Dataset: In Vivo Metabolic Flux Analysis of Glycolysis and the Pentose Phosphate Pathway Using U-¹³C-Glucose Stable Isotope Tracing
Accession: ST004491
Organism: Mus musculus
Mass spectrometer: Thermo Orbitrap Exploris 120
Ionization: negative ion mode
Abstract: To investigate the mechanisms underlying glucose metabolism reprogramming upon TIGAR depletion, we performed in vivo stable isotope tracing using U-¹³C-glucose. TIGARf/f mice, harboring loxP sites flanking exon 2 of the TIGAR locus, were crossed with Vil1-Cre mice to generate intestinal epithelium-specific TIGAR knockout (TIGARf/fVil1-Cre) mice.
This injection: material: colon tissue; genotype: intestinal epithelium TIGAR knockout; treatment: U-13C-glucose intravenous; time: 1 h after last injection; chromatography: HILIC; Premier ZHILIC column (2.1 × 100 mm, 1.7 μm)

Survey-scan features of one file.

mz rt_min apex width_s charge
298.1297 6.04 2.3e5 5 -
1035.9542 6.04 7.4e5 4 -
194.0297 6.04 3.8e5 2 -
264.4780 6.04 2.6e5 4 -
1046.4415 6.04 2.4e5 1 -
792.4465 6.04 2.3e5 4 -
781.4563 6.05 1.1e6 4 -
711.0224 6.05 2.2e5 6 -
203.0231 6.05 3.1e5 5 -
1035.4547 6.05 2.3e5 4 -
254.9817 6.05 3.8e5 2 -
625.9347 6.06 3.8e5 5 1
543.9446 6.07 8.9e5 8 1
527.9704 6.07 1.7e6 8 1
113.0154 6.07 2.9e5 1 -
609.9608 6.07 2.2e5 7 -
116.9286 6.08 1.1e6 1 -
766.0181 6.08 2.7e5 2 1
88.0404 6.08 2.4e5 4 -
436.9250 6.08 2.7e5 2 1
178.8842 6.08 2.3e5 4 -
196.8949 6.09 1.2e6 4 -
187.9957 6.09 1.1e6 1 -
318.9892 6.09 4.1e5 2 -
195.9058 6.09 4.0e5 10 -
561.0084 6.09 3.0e5 2 -
313.0041 6.09 2.9e5 4 -
274.8722 6.09 2.8e5 3 1
282.9531 6.09 2.4e5 3 -
579.0190 6.09 2.1e5 2 -
165.0405 6.09 1.7e6 5 -
336.9999 6.09 5.3e5 2 -
788.0020 6.09 3.1e5 2 -
501.0894 6.09 2.4e5 2 -
241.0595 6.09 1.4e6 4 -
448.0255 6.09 7.7e5 2 -
134.8947 6.09 5.3e5 3 -
341.0255 6.09 2.2e5 2 -
285.9108 6.10 2.4e5 3 -
400.0489 6.10 2.3e5 3 1
318.0944 6.10 2.0e5 2 -
287.9211 6.10 8.0e5 3 1
117.0104 6.10 2.1e5 5 -
187.9957 6.11 1.5e6 3 -
226.9419 6.11 1.0e6 4 1
89.0244 6.11 8.4e5 11 -
480.0930 6.11 6.4e5 3 1
370.9786 6.11 5.3e5 3 1
272.8832 6.11 3.1e5 9 -
229.9519 6.11 3.0e5 4 -
164.9050 6.11 2.7e5 3 -
222.9105 6.11 2.1e5 3 -
116.9286 6.11 1.7e6 3 -
112.0517 6.11 8.4e5 2 -
402.0807 6.11 3.8e5 2 1
373.9886 6.11 3.8e5 2 -
275.0885 6.12 1.1e6 2 1
621.0375 6.12 5.1e5 3 1
244.9524 6.12 3.6e5 3 1
113.0155 6.12 5.1e5 3 -
275.0174 6.12 2.4e5 2 -
136.8917 6.13 2.2e5 12 -
173.0092 6.13 9.5e5 5 -
135.0210 6.13 5.9e5 13 -
128.0354 6.13 3.7e5 10 -
503.0921 6.13 2.6e5 2 1
136.0243 6.13 2.1e5 4 -
116.0071 6.14 5.2e5 8 -
417.0243 6.14 4.7e5 2 1
113.0155 6.14 6.2e5 1 -
132.0303 6.14 3.1e5 1 -
96.9696 6.14 1.5e6 3 -
336.0161 6.14 4.6e5 2 1
236.9880 6.14 3.3e5 10 1
134.0176 6.15 1.4e6 9 -
388.9930 6.15 1.2e6 2 1
134.8947 6.15 6.3e5 5 -
475.0607 6.15 4.4e5 3 1
227.0674 6.15 2.5e5 2 -
168.0302 6.15 5.7e5 2 1
88.0404 6.15 2.6e5 2 -
311.0498 6.15 2.6e5 2 -
141.0170 6.16 4.1e5 4 -
155.0462 6.16 2.8e5 2 -
260.1252 6.16 2.2e5 3 -
303.0835 6.16 2.2e5 5 1
113.0155 6.17 6.7e5 2 -
285.0729 6.17 5.2e5 2 -
96.9601 6.17 5.0e5 4 -
423.9930 6.17 4.1e5 3 1
229.0466 6.17 9.8e5 2 1
85.0295 6.17 5.1e5 8 -
247.0572 6.17 3.7e5 2 1
147.0299 6.17 3.0e5 11 -
338.0665 6.18 1.1e6 2 1
87.0087 6.18 1.0e6 12 -
114.0188 6.18 2.1e5 6 -
173.0092 6.18 1.3e6 4 -
386.0333 6.19 4.9e5 2 -
96.9696 6.19 8.7e5 4 -
